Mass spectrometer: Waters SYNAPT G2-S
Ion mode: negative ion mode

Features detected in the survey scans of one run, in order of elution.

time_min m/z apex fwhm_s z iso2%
10.53 564.331 5.8e2 12 - -
10.53 877.572 5.8e2 14 - -
10.53 879.590 5.5e2 21 - -
10.53 912.479 4.7e2 18 - -
10.55 504.309 4.4e3 4 - -
10.55 949.528 1.6e3 40 - -
10.55 948.517 9.6e2 13 - -
10.55 815.557 9.5e2 16 - -
10.55 495.314 8.7e2 7 - -
10.55 783.501 7.6e2 12 - -
10.55 485.281 6.7e2 6 - -
10.55 185.075 6.7e2 20 - -
10.55 501.245 5.7e2 5 - -
10.55 881.606 4.7e2 10 - -
10.57 562.223 3.9e3 6 1 -
10.57 842.462 2.3e3 24 - -
10.57 814.436 9.2e2 13 1 -
10.57 719.538 7.8e2 13 - -
10.57 772.575 7.1e2 45 - -
10.57 777.553 6.3e2 17 - -
10.57 915.584 5.3e2 8 - -
10.57 782.528 5.3e2 6 - -
10.57 899.525 5.0e2 11 - -
10.58 819.521 1.3e3 10 - -
10.58 871.564 9.0e2 14 - -
10.58 764.554 7.4e2 16 - -
10.58 858.610 6.7e2 16 - -
10.58 862.455 6.5e2 28 - -
10.58 483.274 6.2e2 9 - -
10.58 951.508 4.7e2 14 - -
10.60 592.361 4.4e3 5 1 -
10.60 297.243 4.2e3 6 - -
10.60 532.341 2.5e3 5 - -
10.60 295.228 1.6e3 3 - -
10.60 874.470 1.6e3 17 - -
10.60 564.236 1.5e3 4 - -
10.60 870.533 1.4e3 17 - -
10.60 951.522 1.4e3 9 - -
10.60 876.571 1.2e3 29 - -
10.60 900.512 1.0e3 29 - -
10.60 550.314 9.5e2 13 - -
10.60 642.363 6.3e2 8 - -
10.60 690.558 5.7e2 28 - -
10.60 876.510 5.2e2 15 - -
10.62 269.248 1.2e3 7 - -
10.62 789.552 1.1e3 25 - -
10.62 459.294 7.8e2 20 - -
10.62 869.477 7.1e2 6 - -
10.62 894.437 6.5e2 18 - -
10.62 896.534 6.5e2 8 - -
10.62 863.437 4.6e2 8 - -
10.65 819.500 4.6e3 26 1 28
10.65 827.562 3.3e3 48 - -
10.65 816.553 1.4e3 36 1 -
10.65 815.551 1.2e3 31 - -
10.65 891.479 8.8e2 46 - -
10.65 852.474 8.2e2 13 - -
10.65 578.345 5.7e2 15 - -
10.65 780.482 5.1e2 11 - -
10.65 792.515 5.1e2 8 - -
10.66 492.346 4.5e3 6 1 -
10.66 795.528 1.1e3 7 - -
10.66 622.335 8.4e2 7 - -
10.66 507.317 6.0e2 5 - -
10.66 844.460 5.7e2 6 - -
10.66 620.355 5.3e2 4 - -
10.68 299.259 4.5e3 4 - -
10.68 491.322 2.5e3 4 - -
10.68 689.552 2.2e3 45 - -
10.68 255.233 2.1e3 4 - -
10.68 875.492 8.9e2 6 - -
10.68 732.522 5.1e2 16 - -
10.68 819.573 4.5e2 18 - -
10.70 897.490 2.9e3 9 1 34
10.70 870.518 8.2e2 7 - -
10.70 867.552 6.0e2 9 - -
10.70 650.365 5.1e2 9 - -
10.70 910.560 4.7e2 7 - -
10.71 275.201 3.0e3 3 - -
10.71 474.255 2.2e3 6 - -
10.71 474.339 1.9e3 6 - -
10.71 1175.848 1.5e3 8 1 -
10.71 474.150 1.4e3 12 - -
10.71 613.200 1.2e3 7 1 -
10.71 969.553 9.4e2 8 - -
10.71 870.546 7.3e2 6 - -
10.71 784.515 5.2e2 12 - -
10.73 541.270 4.3e3 8 1 -
10.73 474.318 3.4e3 8 - -
10.73 441.220 2.0e3 8 1 -
10.73 474.175 1.4e3 9 - -
10.73 474.195 9.7e2 10 - -
10.73 443.235 9.4e2 7 - -
10.73 571.214 8.8e2 9 - -
10.73 474.064 8.4e2 4 - -
10.73 474.099 6.2e2 10 3 -
10.73 473.834 4.6e2 6 - -
10.75 612.350 2.1e3 5 - -
10.75 474.240 2.1e3 6 - -
10.75 492.309 1.1e3 3 - -
10.75 474.053 8.2e2 5 - -
10.75 205.160 6.9e2 4 - -
10.75 475.163 6.1e2 4 - -
10.75 474.087 5.0e2 7 - -
10.77 844.481 7.9e2 23 - -
10.77 475.249 5.1e2 5 - -
10.77 468.315 4.6e2 8 - -
10.78 776.515 2.5e3 9 1 -
10.78 283.110 2.2e3 8 - -
10.78 805.580 1.4e3 8 - -
10.78 462.326 8.4e2 8 - -
10.78 821.498 8.2e2 21 - -
10.78 474.076 7.6e2 6 - -
10.78 864.547 5.5e2 6 - -
10.80 816.565 1.1e3 8 - -
10.80 474.132 8.2e2 6 - -
10.80 706.391 6.0e2 28 - -
10.80 758.536 4.7e2 10 - -
10.83 295.228 4.5e3 4 - -
10.83 473.254 5.6e2 9 - -
10.85 926.519 5.6e2 11 - -
10.85 877.509 5.3e2 15 - -
10.85 794.397 5.2e2 8 - -
10.85 894.547 5.1e2 9 - -
10.86 561.266 2.1e3 6 - -
10.86 864.572 9.9e2 8 - -
10.86 741.509 8.5e2 6 - -
10.86 987.478 8.2e2 9 - -
10.86 947.513 8.1e2 24 - -
10.86 743.485 7.0e2 42 1 -
10.86 896.538 7.0e2 5 - -
10.86 737.533 6.3e2 16 - -
10.86 899.523 5.3e2 5 - -
10.86 634.335 4.5e2 12 - -
10.88 283.264 4.6e3 5 1 -
10.88 855.593 3.1e3 60 - -
10.88 744.525 9.0e2 9 - -
10.88 818.553 7.7e2 14 - -
10.88 780.491 7.4e2 7 - -
10.88 760.509 6.8e2 10 - -
10.88 848.540 5.7e2 8 - -
10.88 915.591 4.9e2 9 - -
10.90 763.503 7.3e2 24 - -
10.90 887.465 6.9e2 22 - -
10.90 935.455 5.8e2 22 - -
10.90 757.507 5.8e2 10 - -
10.90 878.504 4.7e2 8 - -
10.91 251.202 2.4e3 4 - -
10.91 902.525 1.6e3 6 1 -
10.91 797.538 1.6e3 14 - -
10.91 824.567 7.9e2 12 1 -
10.91 868.564 6.4e2 9 - -
10.91 893.429 4.6e2 8 - -
10.93 873.536 5.8e2 9 - -
10.93 815.437 5.5e2 7 - -
10.93 690.604 4.6e2 7 - -
10.95 712.276 3.2e3 4 - -
10.95 421.272 8.6e2 32 - -
10.95 987.492 7.3e2 35 - -
10.95 893.482 7.2e2 17 - -
10.95 768.489 6.7e2 20 - -
10.95 1188.945 5.2e2 39 - -
10.95 847.571 4.7e2 10 - -
10.95 713.473 4.5e2 11 - -
10.97 869.513 1.2e3 7 - -
10.97 816.566 7.2e2 5 - -
10.98 849.491 1.8e3 10 1 -
10.98 872.452 1.7e3 22 - -
10.98 821.510 1.2e3 12 - -
10.98 786.502 1.1e3 8 - -
10.98 792.514 8.3e2 10 - -
10.98 777.536 7.9e2 14 - -
10.98 894.492 7.8e2 63 - -
10.98 758.529 6.9e2 11 - -
10.98 787.481 6.4e2 8 - -
10.98 849.558 6.0e2 12 - -
10.98 780.479 5.9e2 19 - -
11.01 838.432 3.2e3 42 - -
11.01 794.505 2.6e3 13 1 -
11.01 865.452 2.2e3 42 - -
11.01 824.441 1.8e3 39 - -
11.01 816.447 1.7e3 31 - -
11.01 874.465 1.6e3 22 - -
11.01 939.411 1.1e3 15 1 33
11.01 746.553 1.0e3 7 - -
11.01 902.512 9.0e2 24 - -
11.01 844.463 8.3e2 12 - -
11.01 784.504 7.2e2 21 - -
11.01 773.494 7.0e2 18 - -
11.01 912.476 6.7e2 27 - -
11.01 751.485 6.7e2 14 - -
11.01 901.575 6.4e2 16 - -
11.01 682.590 5.7e2 9 - -
11.01 728.523 5.7e2 18 - -
11.01 381.337 5.0e2 6 - -
11.03 582.340 2.9e3 6 1 -
11.03 552.330 2.2e3 6 - -
11.03 876.484 1.5e3 41 - -
11.03 752.547 1.3e3 12 - -
11.03 891.468 9.6e2 16 - -
11.03 790.503 8.2e2 11 - -
11.03 621.437 7.6e2 6 - -
11.03 842.511 7.4e2 17 - -
11.03 781.509 7.2e2 15 - -
11.05 801.558 2.0e3 20 - -
11.05 840.434 1.1e3 19 - -
11.05 852.477 1.0e3 39 - -
11.05 757.520 9.1e2 9 - -
11.05 869.427 8.7e2 21 1 -
11.05 848.551 7.7e2 9 - -
11.05 901.495 6.8e2 21 1 -
11.05 872.571 5.0e2 12 - -
11.06 789.551 2.2e3 9 - -
11.06 789.470 2.1e3 14 1 -
11.06 779.563 1.2e3 32 - -
11.06 800.537 1.0e3 8 - -
11.06 744.519 1.0e3 8 - -
11.06 804.516 7.2e2 43 - -
11.06 610.335 6.6e2 5 - -
11.06 910.476 4.8e2 23 - -
11.08 841.495 3.9e3 15 - -
11.08 869.529 3.7e3 33 - -
11.08 795.518 2.4e3 8 - -
11.08 750.483 1.9e3 13 - -
11.08 681.404 1.8e3 6 1 -
11.08 832.580 1.2e3 4 - -
11.08 767.485 1.1e3 20 - -
11.08 895.550 1.0e3 7 - -
11.08 871.529 9.9e2 16 - -
11.08 871.440 9.6e2 28 - -
11.08 805.505 8.7e2 26 - -
11.08 866.552 8.6e2 13 - -
11.08 894.457 8.6e2 28 - -
11.08 791.493 8.4e2 26 - -
11.08 765.470 8.1e2 21 - -
11.08 775.505 7.2e2 21 - -
11.08 655.339 7.0e2 6 - -
11.08 785.525 6.6e2 8 - -
11.08 889.469 6.5e2 9 - -
11.08 848.528 6.5e2 10 - -
11.10 1182.874 4.3e3 5 1 23
11.10 890.636 3.2e3 23 1 -
11.10 810.553 3.1e3 16 - -
11.10 983.605 2.9e3 4 - -
11.10 888.623 1.7e3 11 1 -
11.10 337.311 1.6e3 10 - -
11.10 917.425 1.4e3 23 1 -
11.10 892.648 1.4e3 14 1 -
11.10 481.263 1.2e3 4 - -
11.10 919.436 9.6e2 23 - -
11.10 865.567 8.6e2 30 - -
11.10 780.516 7.1e2 20 - -
11.10 620.229 5.8e2 4 - -
11.11 879.483 1.1e3 10 1 -
11.11 910.553 9.5e2 32 - -
11.11 784.515 7.2e2 13 - -
11.11 861.458 4.8e2 9 - -
11.13 894.578 8.3e2 28 - -
11.13 864.547 5.6e2 8 - -
11.15 895.534 1.2e3 84 - -
11.15 931.522 8.2e2 9 - -
11.15 789.513 7.8e2 7 - -
11.15 899.523 4.5e2 11 - -
11.17 832.591 2.3e3 15 - -
11.17 311.296 2.1e3 8 - -
11.17 772.579 9.9e2 26 - -
11.17 915.584 7.3e2 32 - -
11.17 99.926 4.5e2 10 - -
11.19 267.115 3.9e3 10 1 -
11.19 608.356 3.8e3 5 - -
11.19 763.539 2.4e3 21 - -
11.19 251.084 1.2e3 10 - -
11.19 757.504 1.1e3 11 - -
11.19 844.496 9.6e2 17 - -
11.19 877.484 8.5e2 39 - -
11.19 755.486 8.4e2 16 - -
11.19 766.474 7.3e2 9 - -
11.19 491.320 5.5e2 18 - -
11.19 506.356 5.4e2 12 - -
11.21 596.357 4.3e3 6 - -
11.21 640.292 3.9e3 6 1 -
11.21 745.547 2.5e3 21 - -
11.21 822.528 1.3e3 28 - -
11.21 845.522 1.0e3 27 - -
11.21 538.314 1.0e3 23 - -
11.21 509.289 9.9e2 5 - -
11.21 825.553 9.0e2 16 - -
11.21 650.366 8.2e2 34 - -
11.21 824.567 7.3e2 12 - -
11.21 690.602 6.6e2 32 - -
11.21 847.562 6.2e2 7 - -
11.21 879.582 6.2e2 11 - -
11.21 896.492 6.0e2 27 - -
11.21 690.398 5.4e2 10 - -
11.23 777.561 2.5e3 9 - -
11.23 780.483 1.5e3 18 - -
11.23 606.251 1.0e3 4 - -
11.23 551.345 9.4e2 4 - -
11.23 767.485 9.0e2 26 - -
11.23 862.433 7.1e2 37 - -
11.23 715.487 6.3e2 14 - -
11.23 924.560 6.1e2 25 - -
11.23 605.375 5.5e2 16 - -
11.25 793.554 4.6e3 8 - -
11.25 719.485 3.3e3 25 1 -
11.25 437.267 3.3e3 20 - -
11.25 846.527 3.2e3 9 1 -
11.25 714.506 3.1e3 9 1 -
11.25 797.533 3.0e3 29 1 -
11.25 756.517 2.6e3 19 1 -
11.25 905.593 2.5e3 31 - -
11.25 746.568 2.3e3 19 - -
11.25 870.531 2.3e3 10 - -
11.25 832.509 2.2e3 17 - -
11.25 898.561 2.2e3 11 - -
11.25 634.372 2.0e3 7 - -
11.25 691.491 1.9e3 19 1 -
11.25 805.558 1.9e3 6 1 -
11.25 839.435 1.9e3 15 - -
11.25 864.566 1.8e3 24 - -
11.25 395.219 1.8e3 4 - -
11.25 914.582 1.7e3 36 - -
11.25 717.506 1.7e3 19 1 -
11.25 637.328 1.5e3 6 1 -
11.25 805.506 1.4e3 6 - -
11.25 848.539 1.3e3 9 - -
11.25 894.548 1.2e3 24 - -
11.25 743.485 1.2e3 28 - -
11.25 845.583 1.1e3 15 - -
11.25 890.570 1.1e3 13 - -
11.25 688.494 1.0e3 16 - -
11.25 852.566 1.0e3 12 - -
11.25 700.528 9.3e2 9 - -
11.25 789.501 9.2e2 8 - -
11.25 531.293 8.9e2 6 - -
11.25 868.580 8.2e2 10 - -
11.25 726.515 7.4e2 11 - -
11.25 816.544 7.3e2 20 - -
11.25 759.550 7.3e2 12 - -
11.25 700.500 6.8e2 5 - -
11.25 830.515 6.6e2 11 - -
11.25 753.544 6.5e2 7 - -
11.25 828.501 6.5e2 26 - -
11.25 803.540 5.7e2 6 - -
11.25 663.454 5.2e2 26 - -
11.25 930.603 5.2e2 11 - -
11.25 691.452 5.0e2 15 - -
11.26 191.181 4.8e3 3 - -
11.26 793.504 4.7e3 23 - -
11.26 733.501 4.6e3 9 1 -
11.26 801.562 4.3e3 7 - -
11.26 794.534 4.2e3 6 - -
11.26 731.522 4.0e3 10 1 -
11.26 842.463 3.8e3 40 1 32
11.26 719.523 3.6e3 10 1 -
11.26 864.449 3.6e3 41 - -
11.26 760.518 3.2e3 10 - -
11.26 705.505 3.2e3 6 1 -
11.26 899.563 2.7e3 24 1 -
11.26 459.268 2.7e3 5 1 -
11.26 735.516 2.7e3 15 - -
11.26 719.464 2.4e3 20 - -
11.26 661.438 2.3e3 46 1 -
11.26 677.474 2.3e3 5 1 -
11.26 874.558 2.1e3 10 1 -
11.26 907.532 2.1e3 36 - -
11.26 843.514 2.1e3 9 1 26
11.26 872.541 2.1e3 5 1 -
11.26 803.572 1.8e3 10 - -
11.26 451.319 1.8e3 25 - -
11.26 811.554 1.7e3 16 - -
11.26 701.512 1.6e3 7 1 -
11.26 729.506 1.5e3 11 1 -
11.26 849.547 1.4e3 31 - -
11.26 893.572 1.4e3 34 - -
11.26 892.478 1.4e3 37 1 -
11.26 782.533 1.4e3 5 1 -
11.26 506.349 1.3e3 13 - -
11.26 474.362 1.3e3 13 - -
11.26 781.492 1.3e3 18 - -
11.26 777.522 1.3e3 7 - -
11.26 779.486 1.3e3 13 - -
11.26 815.580 1.2e3 11 1 -
11.26 785.529 1.2e3 6 - -
11.26 804.516 1.1e3 5 - -
11.26 758.531 1.1e3 19 - -
11.26 763.490 1.1e3 32 - -
11.26 742.502 9.7e2 34 - -
11.26 926.576 9.1e2 20 - -
11.26 820.444 9.0e2 39 - -
11.26 277.184 8.9e2 26 - -
11.26 419.256 8.8e2 25 - -
11.26 791.476 8.5e2 10 - -
11.26 679.454 8.2e2 22 - -
11.26 702.541 8.2e2 9 - -
11.26 896.543 7.8e2 16 - -
11.26 823.566 7.6e2 15 - -
11.26 728.558 6.6e2 26 - -
11.26 825.445 6.2e2 28 - -
11.26 754.503 5.7e2 30 - -
